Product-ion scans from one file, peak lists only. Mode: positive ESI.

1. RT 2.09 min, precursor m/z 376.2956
229.197 9
230.166 8
246.222 7
261.245 6
262.195 15
263.143 8
264.267 7
272.206 6
281.339 10
287.208 6
288.320 9
289.313 11
315.247 11
317.372 9
333.264 6
334.010 8
341.221 13
342.221 14
344.734 6
345.383 10
355.221 9
359.241 100
360.183 74
361.237 33
365.013 7
368.187 21
369.002 21
369.988 13

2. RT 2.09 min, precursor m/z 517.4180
176.207 12
177.070 9
180.112 16
338.244 8
340.247 10
347.276 11
356.393 12
357.248 10
372.151 9
387.296 11
399.340 10
429.525 9
458.198 9
460.115 9
465.428 9
473.429 9
474.274 13
475.258 10
476.319 12
482.316 9
483.395 14
484.246 14
500.271 67
501.315 100
502.287 31
503.339 11
509.620 28
510.605 21

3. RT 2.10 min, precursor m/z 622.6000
396.284 25
397.368 9
398.322 48
399.302 9
412.317 9
440.351 42
441.455 14
457.369 14
459.276 10
460.206 10
487.136 9
490.244 24
491.350 16
493.348 12
520.452 9
522.269 9
529.398 18
532.387 10
577.207 27
578.289 11
579.382 9
585.351 18
586.331 9
603.349 100
604.316 65
605.304 20
612.541 32
613.516 17

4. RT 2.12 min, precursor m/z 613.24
330.170 19
367.290 13
396.368 8
397.444 9
414.346 14
450.326 12
451.246 15
465.564 12
466.364 14
478.385 11
484.053 9
493.224 15
495.292 9
497.533 14
500.348 11
528.350 8
553.255 10
555.385 19
567.257 10
568.195 14
569.231 17
576.311 11
577.375 14
594.287 100
595.293 88
596.317 25
602.809 14
603.417 41

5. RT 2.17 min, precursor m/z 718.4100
435.174 9
454.886 9
527.348 18
555.283 11
556.228 11
566.777 7
570.425 8
576.478 10
586.246 9
588.246 10
597.358 26
598.217 21
599.275 9
603.520 8
627.558 11
645.411 9
657.312 17
658.210 20
659.294 11
672.533 11
673.364 16
674.452 18
681.393 16
682.372 11
699.303 100
700.391 52
701.285 12
708.164 14

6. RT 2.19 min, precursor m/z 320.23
148.180 4
158.055 4
175.162 4
186.110 5
188.184 6
204.186 61
205.146 9
206.126 4
211.152 4
229.191 15
256.199 5
259.184 4
260.234 8
261.299 24
262.188 4
273.220 8
274.231 8
275.177 8
276.312 5
278.245 4
283.158 9
284.161 6
301.203 100
302.235 50
303.227 36
304.273 6
311.958 4
314.159 4

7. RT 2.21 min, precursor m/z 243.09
129.138 4
153.195 3
185.175 3
197.194 4
198.172 2
212.179 2
224.208 11
225.175 100
226.180 12
227.247 6
233.225 2

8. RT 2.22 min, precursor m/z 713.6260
327.006 18
390.243 11
391.149 10
429.237 26
438.175 26
527.306 40
535.330 45
536.440 10
539.484 10
552.304 14
553.245 22
554.371 14
567.356 28
585.344 15
595.299 12
601.351 10
653.530 10
654.372 18
655.342 19
657.487 14
670.294 26
671.395 18
678.288 11
696.359 100
697.396 67
698.353 23
705.219 11
705.929 13

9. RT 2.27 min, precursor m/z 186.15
96.102 3
114.060 7
123.112 3
125.114 3
126.145 5
127.086 7
129.100 4
138.132 10
139.086 15
140.138 14
141.153 9
142.171 18
144.128 4
145.164 5
156.158 5
157.071 20
158.138 14
159.150 4
164.811 6
167.113 31
168.081 94
169.186 100
171.164 5

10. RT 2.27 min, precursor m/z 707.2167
365.150 69
366.195 100
367.259 13
422.827 8
479.668 9
527.491 12
545.642 9
546.382 12
547.270 14
562.334 12
588.393 18
589.337 10
592.672 10
594.456 13
595.525 10
625.714 8
626.788 8
643.163 9
646.351 13
648.359 12
664.369 15
672.310 18
674.510 9
686.210 8
690.283 68
691.276 40
692.396 13
699.193 22

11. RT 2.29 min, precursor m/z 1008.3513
289.017 4
325.001 100
326.225 14
342.320 6
486.024 20
486.841 77
487.886 11
506.565 3
648.906 27
667.301 4
677.581 12
685.442 3
759.164 5
797.106 4
810.442 5
811.098 8
812.015 3
828.517 5
876.423 5
892.443 5
900.532 4
964.669 3
973.380 5
990.240 25
991.317 23
992.347 8
993.382 3
999.951 3

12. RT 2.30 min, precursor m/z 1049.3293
492.220 9
544.367 14
638.503 15
707.504 16
758.523 12
790.535 13
801.500 10
803.563 14
804.198 12
814.661 17
886.636 10
904.698 13
933.478 17
935.490 19
937.880 16
949.377 24
959.412 10
986.848 12
988.512 11
991.459 24
1004.568 28
1005.699 32
1018.205 14
1020.963 10
1026.541 11
1030.723 100
1031.474 35
1032.276 27

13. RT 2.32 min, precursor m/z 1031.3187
463.303 17
527.359 100
528.316 71
529.399 18
708.498 46
709.572 20
748.763 14
787.470 25
788.454 25
802.707 17
859.324 16
870.177 15
886.561 21
887.792 17
891.370 16
905.108 19
912.350 25
917.429 14
918.599 15
919.521 34
966.221 19
972.238 73
973.667 14
974.960 29
1014.499 56
1015.494 24
1016.188 16
1017.729 20

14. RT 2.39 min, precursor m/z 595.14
252.059 16
253.190 9
415.230 12
423.474 9
425.223 10
429.172 12
432.344 9
433.162 9
434.216 12
447.316 8
463.377 11
464.102 9
474.175 9
481.408 9
489.242 10
506.225 8
515.318 20
527.212 100
549.141 42
558.274 14
559.351 10
566.188 9
576.273 61
577.257 39
578.258 15
584.705 9
585.396 12
586.457 18

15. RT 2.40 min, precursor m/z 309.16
140.181 3
221.249 3
225.193 24
255.240 3
265.245 8
272.185 7
273.187 31
291.208 100
292.147 7

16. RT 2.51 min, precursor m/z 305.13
140.101 4
158.159 4
175.177 10
188.186 9
205.218 13
212.256 7
214.192 3
215.164 5
216.239 9
217.248 6
240.193 7
241.139 3
243.219 4
244.191 24
245.256 81
246.181 11
258.196 3
259.200 6
260.237 7
261.179 6
262.179 8
270.191 3
286.174 47
287.270 100
288.314 21
295.237 4
296.028 6
296.781 4

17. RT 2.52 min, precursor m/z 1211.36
705.172 28
706.370 100
709.163 29
723.945 32
763.475 26
774.498 24
777.628 24
805.971 22
891.207 28
960.927 29
993.147 95
1031.460 34
1049.550 24
1078.521 23
1090.277 31
1114.609 37
1134.178 30
1142.109 32
1160.069 81
1167.476 35
1168.418 25
1169.822 27
1179.371 22
1180.564 53
1188.487 35
1192.187 42
1193.194 58
1209.765 35

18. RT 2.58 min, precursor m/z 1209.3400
705.396 89
864.595 21
870.850 24
875.777 22
879.347 42
903.407 22
995.171 22
1046.295 56
1049.717 22
1067.361 32
1069.424 25
1078.159 27
1092.437 62
1134.726 23
1149.038 32
1150.325 39
1152.601 30
1154.619 28
1159.659 32
1162.877 23
1163.610 29
1164.593 21
1168.666 24
1188.845 24
1189.738 88
1190.613 100
1191.620 76
1192.365 30

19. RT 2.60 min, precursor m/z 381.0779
180.091 19
202.103 43
203.192 23
237.220 12
250.264 31
251.214 12
252.198 10
254.226 10
266.247 10
267.208 11
268.237 13
294.149 14
320.672 11
336.174 16
337.275 10
338.293 26
339.295 13
346.194 13
349.263 10
353.022 15
359.798 11
364.180 100
365.191 76
366.141 39
373.049 38
374.063 39
374.803 14
376.319 9

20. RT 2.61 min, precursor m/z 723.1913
381.154 15
382.159 22
383.225 19
527.260 12
528.274 10
545.187 9
562.456 10
578.210 13
594.307 9
606.369 10
610.252 12
635.076 10
636.324 10
655.884 11
662.439 12
664.290 10
665.101 9
679.428 9
680.422 15
681.353 19
688.371 10
689.414 10
697.663 11
706.341 60
707.363 100
708.357 45
715.547 12
716.367 9

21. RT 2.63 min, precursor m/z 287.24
154.132 8
156.105 6
157.060 3
158.195 4
171.181 86
182.006 9
183.072 7
200.182 6
201.143 8
208.233 7
224.223 3
225.262 3
226.159 13
227.134 30
228.107 5
229.202 3
240.141 15
241.153 13
242.157 6
244.246 5
251.189 7
252.162 9
258.315 4
268.163 32
269.219 100
270.162 19
271.273 10
278.350 9

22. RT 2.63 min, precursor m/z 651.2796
471.207 9
488.277 19
489.257 10
504.356 10
519.291 9
520.752 12
531.377 8
535.465 13
536.581 9
537.500 8
538.421 10
568.473 8
569.537 18
590.238 11
591.288 19
606.329 17
607.296 11
614.358 14
615.285 10
623.519 8
627.933 10
631.611 9
632.319 100
633.263 58
634.371 20
636.268 12
641.094 42
642.375 20

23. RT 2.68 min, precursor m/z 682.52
469.128 11
519.304 17
527.360 18
550.396 7
553.303 9
561.193 11
562.136 11
566.427 13
567.475 7
568.376 9
569.348 8
591.269 7
592.173 14
601.223 8
616.071 11
619.214 12
621.066 17
623.851 9
637.398 21
638.440 10
645.455 19
651.262 15
659.195 9
663.266 100
664.280 54
665.416 17
672.156 20
673.114 15

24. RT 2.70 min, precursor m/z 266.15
104.133 6
144.062 21
145.113 4
150.183 5
152.187 4
156.169 4
166.153 13
171.149 5
175.188 7
197.201 4
204.961 25
206.158 12
207.196 10
219.192 11
220.218 11
221.159 19
222.151 4
229.175 6
230.191 8
236.173 5
237.115 5
238.200 5
242.027 5
243.082 4
247.118 54
248.119 100
249.132 22
250.069 4

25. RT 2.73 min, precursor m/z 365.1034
140.080 7
156.119 4
162.113 4
180.160 13
185.187 4
203.095 52
204.071 44
205.183 13
230.245 4
253.144 25
254.171 5
276.324 8
277.210 4
279.227 4
304.201 4
305.186 22
306.181 66
307.245 19
320.148 5
321.261 3
322.002 5
330.209 6
348.165 100
349.272 47
350.293 8
357.143 17
358.122 16
360.270 6

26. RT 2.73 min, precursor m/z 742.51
400.314 16
425.285 39
426.185 21
490.549 23
518.461 50
520.339 14
527.328 20
543.282 27
552.002 32
580.597 24
595.394 14
614.251 16
620.568 14
627.674 15
628.390 26
680.396 18
697.401 18
698.600 22
699.496 20
707.236 17
712.351 39
720.578 32
721.370 15
723.510 72
724.358 100
725.421 85
733.169 32
734.229 22

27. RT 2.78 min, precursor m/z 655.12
312.163 11
467.198 14
475.325 13
489.021 12
492.188 15
493.310 13
509.521 22
510.329 36
511.370 11
521.189 15
527.315 20
535.332 13
540.301 13
541.585 11
565.130 14
595.277 18
596.451 19
610.364 20
611.424 19
618.242 12
619.402 11
635.726 17
636.389 96
637.300 100
638.235 18
644.984 23
645.712 16
646.605 12

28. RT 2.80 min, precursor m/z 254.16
194.165 67
195.179 100
207.121 3
208.238 3
209.194 2
212.151 4
220.200 4
225.240 3
235.142 6
236.159 17
237.163 37

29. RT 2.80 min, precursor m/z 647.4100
304.239 10
305.339 14
319.340 10
419.130 11
462.294 13
466.427 12
467.161 11
484.340 12
485.278 23
499.308 14
500.309 15
515.317 10
527.154 46
557.375 11
585.655 13
587.272 10
600.384 10
601.495 10
602.347 21
603.285 27
611.519 15
616.447 14
624.138 12
628.306 100
629.380 100
630.273 29
637.145 38
638.130 21

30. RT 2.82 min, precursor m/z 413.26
272.228 10
281.161 10
282.330 17
292.188 15
293.171 17
299.292 17
300.165 8
301.203 94
322.224 26
323.117 22
330.184 23
331.302 11
350.372 10
352.144 36
353.186 42
366.246 9
367.236 11
368.270 17
369.223 12
376.192 12
377.243 16
378.281 8
391.030 8
394.212 78
395.271 100
396.253 25
397.285 10
404.428 26

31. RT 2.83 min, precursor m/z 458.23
158.201 6
295.305 7
310.274 6
311.213 6
323.326 5
326.150 5
327.166 5
329.153 14
330.266 8
337.376 9
342.318 16
344.331 7
367.412 7
368.271 5
397.424 11
398.362 59
403.391 5
411.345 10
413.304 9
414.276 5
421.268 22
430.329 7
435.766 9
439.244 100
440.333 27
445.664 6
448.167 13
449.070 16

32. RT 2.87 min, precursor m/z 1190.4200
703.043 9
704.991 9
866.857 19
867.504 23
875.507 10
924.276 8
966.152 26
978.586 9
982.726 8
1008.570 13
1011.399 24
1025.443 10
1027.453 10
1028.358 12
1029.319 65
1045.498 10
1071.321 21
1097.540 9
1129.237 12
1130.811 27
1131.507 100
1138.503 12
1145.540 15
1146.472 11
1157.136 11
1171.631 54
1172.504 25
1173.631 19

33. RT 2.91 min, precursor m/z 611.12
268.102 9
355.190 16
366.314 14
448.196 21
449.348 10
463.294 11
464.287 9
475.250 16
479.302 11
480.260 12
490.374 10
491.207 10
495.444 15
497.370 22
509.293 10
550.505 12
551.320 10
553.358 12
556.607 8
566.415 14
574.281 9
580.013 9
592.202 100
593.257 38
594.261 15
598.332 13
601.183 58
602.239 14

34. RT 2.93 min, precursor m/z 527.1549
185.176 4
203.104 5
306.199 4
347.203 54
348.226 86
349.232 24
365.125 57
366.202 100
367.160 30
368.245 4
397.384 4
408.099 13
409.312 5
414.358 4
438.268 5
447.385 4
467.155 17
468.176 88
469.228 23
486.465 4
492.277 4
510.230 62
511.246 31
512.199 9
516.265 3
519.158 14
520.078 6
521.035 4

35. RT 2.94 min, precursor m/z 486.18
180.194 12
323.334 22
324.232 14
350.312 10
351.225 13
354.233 11
365.144 40
366.125 17
367.290 10
368.274 20
369.195 13
370.386 11
397.307 11
423.065 11
425.161 16
426.151 12
439.246 12
440.140 10
441.295 17
442.390 14
449.254 13
450.248 17
467.304 100
468.301 100
469.232 29
476.060 42
477.082 52
477.951 10

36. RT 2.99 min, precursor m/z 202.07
82.062 9
83.116 12
109.054 3
112.031 10
113.072 4
118.159 3
131.169 3
137.144 3
137.850 5
139.041 3
140.133 4
142.120 100
143.104 5
155.147 4
156.157 5
157.130 2
166.059 4
178.924 2
183.106 8
184.137 23
185.148 12
190.115 3

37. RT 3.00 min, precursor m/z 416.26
254.240 16
284.150 7
287.232 8
288.292 7
300.254 10
301.234 12
302.292 21
303.346 11
326.274 16
338.236 7
344.266 7
350.274 8
353.164 9
355.376 9
356.232 10
357.229 7
369.183 9
370.176 9
371.290 12
372.248 11
379.302 10
380.286 11
381.370 10
393.104 8
397.265 80
398.234 100
399.255 33
407.457 34

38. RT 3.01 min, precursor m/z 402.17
166.202 14
180.167 37
250.269 14
255.129 11
256.252 9
270.256 12
272.208 13
283.277 12
284.293 9
285.237 18
286.157 22
288.280 12
301.339 15
303.263 10
305.201 11
312.245 21
340.154 9
341.292 13
343.265 15
357.340 22
358.367 16
365.316 12
366.266 11
367.199 9
383.318 86
384.280 100
385.300 39
393.475 55

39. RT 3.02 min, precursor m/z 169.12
95.047 13
96.118 2
107.134 3
120.104 48
121.119 19
122.106 52
123.117 12
124.082 11
127.141 4
128.090 4
133.169 12
141.086 3
145.880 5
146.899 3
151.131 100
152.110 45

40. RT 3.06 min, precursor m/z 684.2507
341.181 40
342.205 90
429.130 35
431.005 22
504.234 22
505.137 19
513.101 14
515.782 20
521.180 17
522.425 33
527.293 31
541.305 14
553.372 14
582.599 14
604.466 16
609.387 18
623.414 23
638.713 15
639.517 19
647.606 24
648.450 27
661.647 25
665.182 79
666.246 100
667.257 69
668.296 14
674.161 46
675.038 18

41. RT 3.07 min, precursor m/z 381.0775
180.188 21
202.236 89
218.007 8
219.225 14
250.200 13
263.266 8
264.287 9
267.219 8
292.176 9
320.160 10
321.052 9
334.181 12
342.178 9
342.787 14
344.270 15
345.295 21
346.358 11
350.072 9
353.014 8
362.336 81
363.233 100
364.302 26
368.679 13
370.940 46
371.903 25
372.844 15
373.781 9
374.651 10

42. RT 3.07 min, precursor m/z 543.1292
200.237 24
205.219 12
297.205 17
301.212 15
363.122 25
364.266 19
371.023 15
371.945 12
381.279 12
396.324 13
427.336 11
452.207 16
453.305 14
454.293 11
481.518 15
483.225 13
497.495 16
498.432 18
499.436 13
506.226 12
507.364 25
521.596 13
523.670 22
524.369 86
525.280 100
526.367 39
533.456 30
534.501 19

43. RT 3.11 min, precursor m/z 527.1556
185.089 5
203.100 3
305.240 6
347.157 86
348.179 10
365.222 100
366.179 14
407.180 5
467.178 58
468.212 9
508.577 5
509.278 27
510.264 6

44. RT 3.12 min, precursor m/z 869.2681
525.930 3
527.215 100
528.057 3
543.350 2
544.289 2
642.586 3
644.521 4
686.397 4
687.406 3
706.264 4
707.279 3
736.099 3
749.102 2
754.420 2
767.626 3
775.398 3
786.654 3
807.236 3
808.281 9
809.242 5
810.100 3
825.850 2
833.308 3
849.456 4
850.323 5
851.404 15
852.291 11
858.302 2

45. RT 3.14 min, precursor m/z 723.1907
380.197 12
381.232 77
441.372 9
509.470 11
527.355 17
543.321 13
560.406 12
561.227 18
576.280 10
592.578 10
595.692 9
602.251 11
603.263 16
609.377 9
611.468 9
633.108 9
661.364 11
662.406 9
663.241 9
664.451 12
669.383 11
678.302 14
679.291 22
680.315 10
686.288 10
704.274 47
705.240 100
706.330 43

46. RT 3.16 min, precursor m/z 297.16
136.177 15
161.995 20
163.148 6
164.125 46
166.214 7
182.141 7
184.141 9
207.123 8
208.191 14
209.199 7
225.016 20
226.168 29
235.215 10
236.266 11
237.232 9
250.250 20
251.255 22
252.304 23
253.202 10
254.211 7
260.101 8
261.120 21
262.159 10
266.244 10
268.234 8
278.178 86
279.216 100
280.148 40

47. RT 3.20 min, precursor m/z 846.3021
325.076 48
342.190 19
481.511 18
648.426 23
666.524 27
678.453 19
682.815 43
689.229 31
712.791 27
727.149 35
746.439 41
755.226 20
757.402 18
776.437 24
785.626 22
794.139 19
795.459 23
801.540 23
802.525 41
803.479 23
813.568 31
815.783 40
817.354 23
827.524 100
828.383 37
829.339 58
830.360 30
833.299 49

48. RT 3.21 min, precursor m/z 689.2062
347.202 32
348.309 4
365.122 26
366.225 3
467.184 7
509.204 59
510.319 13
517.117 2
527.267 100
528.278 19
569.170 7
570.256 2
629.295 60
630.284 15
670.549 4
671.320 16
672.357 6

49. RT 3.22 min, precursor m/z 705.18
325.003 13
362.275 35
363.255 15
365.333 19
366.316 38
525.189 17
533.128 45
533.766 13
534.375 12
543.292 40
544.353 17
557.398 14
573.571 19
632.975 14
645.123 23
659.269 12
660.284 31
661.592 16
668.302 11
669.319 13
685.554 54
686.467 72
687.282 100
688.286 36
691.120 11
692.130 31
695.038 31
696.227 14

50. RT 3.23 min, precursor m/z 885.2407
543.200 100
658.559 18
660.478 14
672.340 16
673.342 18
689.397 27
690.229 14
691.311 51
702.392 16
703.470 13
723.367 18
738.574 17
739.420 15
742.114 13
765.322 15
769.383 21
770.441 17
771.329 14
823.572 14
829.434 21
839.234 16
841.528 18
842.515 19
848.619 15
865.691 49
866.619 52
867.512 91
868.380 58

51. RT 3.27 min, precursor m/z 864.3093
520.793 4
522.071 4
532.536 4
548.473 11
550.401 9
585.543 16
587.537 4
592.461 11
603.385 16
640.400 24
642.364 100
656.451 6
665.320 4
666.359 14
683.635 9
684.415 52
701.332 4
702.343 6
747.803 5
755.695 9
765.341 6
773.369 80
803.429 5
821.492 5
828.163 4
845.526 9
846.503 16
847.454 92

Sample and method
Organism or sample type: Bacillus
Acquired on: LTQ FT
Material: bacterial colony
Method: nanoDESI LTQ FT
Dataset: MS/MS networking guided analysis of molecule and gene cluster families - Figure 1
